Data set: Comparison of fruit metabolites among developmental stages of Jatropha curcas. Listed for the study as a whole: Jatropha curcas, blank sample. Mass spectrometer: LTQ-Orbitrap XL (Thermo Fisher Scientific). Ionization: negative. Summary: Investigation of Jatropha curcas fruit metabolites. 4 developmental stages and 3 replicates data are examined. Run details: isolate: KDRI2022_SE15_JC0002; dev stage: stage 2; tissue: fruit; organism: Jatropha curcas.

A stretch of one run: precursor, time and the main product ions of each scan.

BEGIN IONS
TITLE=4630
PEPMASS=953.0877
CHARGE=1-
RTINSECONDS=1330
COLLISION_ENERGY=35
916.8928 15
934.8141 100
END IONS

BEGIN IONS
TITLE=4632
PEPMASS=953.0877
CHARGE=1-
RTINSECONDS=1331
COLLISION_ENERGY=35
917.8702 17
935.0148 33
935.8433 100
END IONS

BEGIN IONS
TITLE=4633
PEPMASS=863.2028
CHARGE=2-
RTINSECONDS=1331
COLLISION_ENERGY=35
351.2551 17
431.0652 36
534.8292 15
787.0457 20
827.1804 100
END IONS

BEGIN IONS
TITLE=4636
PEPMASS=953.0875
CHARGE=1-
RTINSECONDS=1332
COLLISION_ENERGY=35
916.8362 15
934.7647 100
END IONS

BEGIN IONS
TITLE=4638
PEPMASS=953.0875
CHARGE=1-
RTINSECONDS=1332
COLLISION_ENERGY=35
917.1223 4
917.9846 14
934.9650 32
935.8354 100
END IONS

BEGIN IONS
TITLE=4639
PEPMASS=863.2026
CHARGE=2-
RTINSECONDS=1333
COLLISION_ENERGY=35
311.4307 11
783.2021 23
812.6707 10
827.2197 100
1258.5258 19
END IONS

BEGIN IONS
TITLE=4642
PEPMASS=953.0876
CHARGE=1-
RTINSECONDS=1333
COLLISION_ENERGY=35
916.8719 15
934.7742 100
END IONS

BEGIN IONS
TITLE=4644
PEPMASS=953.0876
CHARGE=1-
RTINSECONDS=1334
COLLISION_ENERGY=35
917.9128 16
935.0063 31
935.8323 100
END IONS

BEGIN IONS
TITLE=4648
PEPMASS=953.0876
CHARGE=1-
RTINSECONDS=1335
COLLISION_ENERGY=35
916.8286 14
934.7732 100
END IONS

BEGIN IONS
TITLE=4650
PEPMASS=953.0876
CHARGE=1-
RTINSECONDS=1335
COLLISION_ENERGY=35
918.0218 12
935.2161 11
935.8361 100
END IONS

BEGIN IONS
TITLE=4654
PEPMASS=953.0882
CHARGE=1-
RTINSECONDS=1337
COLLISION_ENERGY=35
916.9075 15
934.8138 100
END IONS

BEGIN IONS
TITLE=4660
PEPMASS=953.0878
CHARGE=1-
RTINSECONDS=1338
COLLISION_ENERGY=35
916.8960 15
934.7571 100
END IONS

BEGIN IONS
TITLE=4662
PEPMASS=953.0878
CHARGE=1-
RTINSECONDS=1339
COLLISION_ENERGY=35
917.8458 16
935.0308 31
935.8362 100
END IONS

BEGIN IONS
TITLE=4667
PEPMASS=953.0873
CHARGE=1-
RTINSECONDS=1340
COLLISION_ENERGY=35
916.9304 15
934.2258 13
934.8505 100
END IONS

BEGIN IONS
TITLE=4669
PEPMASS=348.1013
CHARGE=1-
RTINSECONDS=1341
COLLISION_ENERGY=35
207.0671 100
304.0798 85
END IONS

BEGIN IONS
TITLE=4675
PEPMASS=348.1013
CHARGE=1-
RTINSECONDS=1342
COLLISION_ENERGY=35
207.0570 100
304.1362 83
END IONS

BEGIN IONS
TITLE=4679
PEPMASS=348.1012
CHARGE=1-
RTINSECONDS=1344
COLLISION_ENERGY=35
207.0633 100
304.0683 82
END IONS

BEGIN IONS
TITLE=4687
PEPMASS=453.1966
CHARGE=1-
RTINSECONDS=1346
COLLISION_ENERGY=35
407.1751 100
431.1888 24
439.3559 7
END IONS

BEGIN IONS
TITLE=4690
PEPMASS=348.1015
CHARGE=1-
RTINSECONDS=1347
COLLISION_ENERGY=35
207.0218 100
304.0215 81
END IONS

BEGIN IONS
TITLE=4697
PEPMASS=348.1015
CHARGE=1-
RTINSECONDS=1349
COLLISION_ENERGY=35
207.0847 100
304.0787 81
END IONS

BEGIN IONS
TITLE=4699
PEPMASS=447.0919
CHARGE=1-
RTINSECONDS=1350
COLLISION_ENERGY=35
285.0222 100
END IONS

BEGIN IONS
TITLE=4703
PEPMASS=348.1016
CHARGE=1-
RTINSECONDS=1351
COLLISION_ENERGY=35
207.0482 100
304.0485 79
END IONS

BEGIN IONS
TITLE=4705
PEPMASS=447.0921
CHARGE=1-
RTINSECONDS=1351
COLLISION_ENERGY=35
285.0554 100
END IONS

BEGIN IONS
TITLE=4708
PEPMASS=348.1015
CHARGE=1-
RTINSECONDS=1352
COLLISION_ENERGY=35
207.0875 100
304.0378 88
END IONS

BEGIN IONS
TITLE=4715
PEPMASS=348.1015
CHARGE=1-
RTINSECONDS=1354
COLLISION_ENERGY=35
207.0323 100
304.0397 83
END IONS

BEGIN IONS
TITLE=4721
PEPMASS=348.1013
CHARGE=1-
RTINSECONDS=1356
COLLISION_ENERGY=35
207.0618 100
304.0539 83
END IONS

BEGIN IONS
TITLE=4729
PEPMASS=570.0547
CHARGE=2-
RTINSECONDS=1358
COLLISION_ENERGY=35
347.9979 5
475.0436 19
483.0571 48
488.9915 34
496.9963 31
510.9587 100
533.0394 7
556.0137 14
560.9428 12
964.7559 11
END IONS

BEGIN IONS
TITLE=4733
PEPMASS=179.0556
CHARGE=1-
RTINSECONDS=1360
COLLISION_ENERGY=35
71.0316 4
87.0704 8
88.9816 40
99.0576 5
101.1080 4
113.0015 12
117.0672 4
119.0145 28
130.9633 12
135.0392 8
141.0637 4
143.0465 51
149.0062 7
160.9808 100
END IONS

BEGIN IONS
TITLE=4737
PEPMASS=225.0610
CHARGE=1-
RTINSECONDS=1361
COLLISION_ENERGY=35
178.9463 100
207.0619 8
END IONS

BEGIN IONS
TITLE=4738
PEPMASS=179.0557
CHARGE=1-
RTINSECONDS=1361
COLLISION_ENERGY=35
71.0642 4
87.0717 11
88.9828 46
113.0757 11
117.1205 6
118.9135 24
130.8875 13
135.0800 10
143.0158 47
148.9853 12
159.0336 10
161.0625 100
END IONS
